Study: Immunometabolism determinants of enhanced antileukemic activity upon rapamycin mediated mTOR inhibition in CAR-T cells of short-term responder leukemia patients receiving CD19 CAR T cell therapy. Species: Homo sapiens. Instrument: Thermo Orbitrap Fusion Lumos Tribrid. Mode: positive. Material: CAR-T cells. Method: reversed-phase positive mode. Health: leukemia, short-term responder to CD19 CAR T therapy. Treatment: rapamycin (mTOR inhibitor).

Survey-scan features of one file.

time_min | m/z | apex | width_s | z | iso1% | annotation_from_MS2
10.15 | 158.9613 | 4.8e6 | 6 | - | - |
10.19 | 138.0913 | 2.4e6 | 22 | - | - | C8H12NO+
10.23 | 158.9613 | 4.8e6 | 10 | - | - |
10.23 | 138.0913 | 3.3e6 | 12 | - | - | C8H12NO+
10.28 | 432.2802 | 2.4e6 | 4 | 1 | 21 |
10.39 | 476.3063 | 2.4e6 | 4 | 1 | 21 |
10.44 | 158.9613 | 4.7e6 | 22 | - | - |
10.76 | 158.9613 | 4.3e6 | 7 | - | - |
10.80 | 122.0964 | 5.2e6 | 39 | - | - | C8H12N+
10.88 | 200.1434 | 6.6e6 | 4 | 1 | 15 |
11.00 | 122.0964 | 5.7e6 | 9 | - | - | C8H12N+
11.07 | 158.9613 | 4.3e6 | 91 | - | - |
11.17 | 122.0964 | 5.9e6 | 10 | - | - | C8H12N+
11.21 | 202.2165 | 3.9e6 | 4 | 1 | 12 |
11.28 | 122.0964 | 6.4e6 | 10 | - | - | C8H12N+
11.74 | 246.2429 | 2.8e6 | 4 | 1 | 15 | C14H32NO2+
11.75 | 269.1568 | 2.3e6 | 58 | - | - | C15H25O2S+
11.82 | 212.1645 | 4.0e6 | 4 | 1 | 12 | C12H22NO2+
11.82 | 230.1753 | 2.4e6 | 5 | 1 | 13 | C12H24NO3+
11.88 | 200.1645 | 2.6e6 | 6 | 1 | 12 |
12.11 | 122.0964 | 9.9e6 | 46 | - | - | C8H12N+
12.17 | 195.1380 | 2.7e6 | 9 | 1 | 14 | C12H19O2+
12.21 | 226.1804 | 1.1e7 | 4 | 1 | 12 | C13H24NO2+
12.21 | 244.1908 | 7.5e6 | 4 | 1 | 15 | C13H26NO3+
12.21 | 266.1727 | 3.3e6 | 4 | 1 | 15 | C13H25NNaO3+
12.32 | 122.0964 | 1.1e7 | 13 | - | - | C8H12N+
12.33 | 274.2741 | 1.1e7 | 4 | 1 | 17 |
12.35 | 214.1801 | 6.7e6 | 6 | 1 | 15 |
12.39 | 290.2692 | 2.5e6 | 4 | 1 | 17 | C16H36NO3+
12.46 | 122.0964 | 1.1e7 | 9 | - | - | C8H12N+
12.53 | 385.1833 | 2.4e6 | 22 | - | - |
12.55 | 122.0964 | 1.1e7 | 5 | - | - | C8H12N+
12.70 | 122.0964 | 1.2e7 | 7 | - | - | C8H12N+
12.71 | 255.1775 | 9.2e6 | 63 | 1 | 15 |
12.77 | 228.1960 | 1.5e7 | 6 | 1 | 13 | C13H26NO2+
12.77 | 250.1778 | 3.5e6 | 6 | 1 | 12 |
12.78 | 279.0933 | 4.7e7 | 4 | 1 | 19 |
12.80 | 269.2112 | 4.9e6 | 9 | 1 | 18 |
12.80 | 309.2048 | 2.6e6 | 11 | 1 | 18 | C18H29O4+
12.87 | 240.1959 | 4.3e6 | 4 | - | - |
12.88 | 158.1539 | 1.6e7 | 3 | 1 | 12 | C9H20NO+
12.88 | 255.1591 | 2.4e6 | 5 | 1 | 17 |
12.90 | 223.0639 | 5.1e6 | 4 | - | - |
12.90 | 257.1932 | 4.6e6 | 50 | - | - |
13.02 | 122.0964 | 1.5e7 | 14 | - | - | C8H12N+
13.03 | 387.1802 | 6.2e6 | 4 | 1 | 26 | C22H27O6+
13.03 | 172.1696 | 5.8e6 | 4 | 1 | 9 |
13.04 | 404.2068 | 2.4e6 | 4 | 1 | 26 | C22H30NO6+
13.08 | 307.1886 | 2.2e6 | 29 | 1 | 18 |
13.09 | 267.1955 | 4.7e6 | 13 | 1 | 18 | C16H27O3+
13.16 | 209.1536 | 3.5e6 | 7 | 1 | 13 | C13H21O2+
13.22 | 376.2592 | 7.7e7 | 4 | 1 | 22 |
13.22 | 393.2859 | 2.7e7 | 4 | 1 | 22 | C21H37N4O3+
13.22 | 421.3173 | 4.6e6 | 4 | 1 | 25 |
13.22 | 398.2410 | 4.1e6 | 4 | 1 | 20 |
13.24 | 255.1955 | 2.2e6 | 6 | 1 | 18 |
13.25 | 311.1854 | 5.2e6 | 5 | 1 | 18 | C17H27O5+
13.25 | 254.2115 | 2.9e6 | 4 | 1 | 22 | C15H28NO2+
13.26 | 237.1851 | 2.4e6 | 6 | 1 | 17 |
13.26 | 327.0082 | 2.1e6 | 6 | - | - |
13.41 | 111.0202 | 4.1e6 | 52 | - | - |
13.44 | 297.2427 | 2.7e6 | 5 | 1 | 19 | C18H33O3+
13.45 | 387.1931 | 2.8e7 | 4 | 1 | 22 |
13.45 | 415.2116 | 2.7e7 | 4 | 1 | 26 |
13.45 | 432.2380 | 9.3e6 | 4 | 1 | 26 |
13.45 | 437.1934 | 4.8e6 | 4 | 1 | 28 |
13.45 | 409.1752 | 3.4e6 | 4 | 1 | 21 |
13.45 | 460.2693 | 2.8e6 | 4 | 1 | 34 |
13.45 | 119.0855 | 2.1e6 | 5 | 1 | 10 |
13.61 | 227.2008 | 3.5e6 | 4 | 1 | 15 | C14H27O2+
13.68 | 415.2118 | 6.1e6 | 7 | - | - |
13.70 | 295.2271 | 3.2e6 | 9 | 1 | 22 | C18H31O3+
13.72 | 369.3515 | 2.4e6 | 36 | - | - | C27H45+
13.81 | 359.2404 | 3.5e6 | 4 | 1 | 16 |
13.81 | 354.2851 | 7.2e7 | 4 | 1 | 19 | C17H40NO6+
13.88 | 200.2009 | 1.8e7 | 4 | 1 | 13 | C12H26NO+
13.88 | 241.1984 | 6.5e6 | 63 | 1 | 14 |
13.88 | 223.0639 | 2.9e6 | 4 | - | - |
13.90 | 477.1801 | 4.3e6 | 4 | 1 | 29 |
13.90 | 310.2591 | 3.5e6 | 4 | 1 | 17 | C15H36NO5+
13.93 | 219.1956 | 7.1e6 | 4 | 1 | 11 |
13.93 | 236.2222 | 2.3e6 | 4 | - | - |
14.06 | 123.0997 | 2.5e6 | 60 | - | - |
14.07 | 502.2931 | 5.2e6 | 5 | 1 | 32 |
14.10 | 139.9879 | 3.3e6 | 55 | - | - |
14.11 | 279.2319 | 2.2e6 | 7 | 1 | 23 | C18H31O2+
14.11 | 297.2427 | 3.8e6 | 6 | 1 | 21 | C18H33O3+
14.16 | 139.9878 | 3.7e6 | 6 | - | - |
14.21 | 235.1694 | 3.2e6 | 4 | 1 | 18 | C15H23O2+
14.40 | 123.0997 | 3.7e6 | 20 | - | - |
14.44 | 399.2507 | 9.7e6 | 4 | 1 | 21 | C18H40O7P+
14.45 | 760.5850 | 1.3e7 | 85 | - | - | C42H82NO8P [M+H]+
14.45 | 798.5641 | 4.4e6 | 67 | - | - | C44H81NO9P+
14.51 | 269.2477 | 4.3e6 | 5 | 1 | 16 | C17H33O2+
14.51 | 123.0997 | 3.9e6 | 9 | - | - |
14.53 | 372.3472 | 2.3e6 | 5 | 1 | 29 | C22H46NO3+
14.58 | 297.0828 | 2.4e6 | 4 | 1 | 19 |
14.58 | 389.1120 | 2.4e6 | 4 | 1 | 28 |
14.61 | 761.5884 | 5.8e6 | 78 | - | - |
14.68 | 337.2739 | 2.1e6 | 9 | 1 | 23 | C21H37O3+
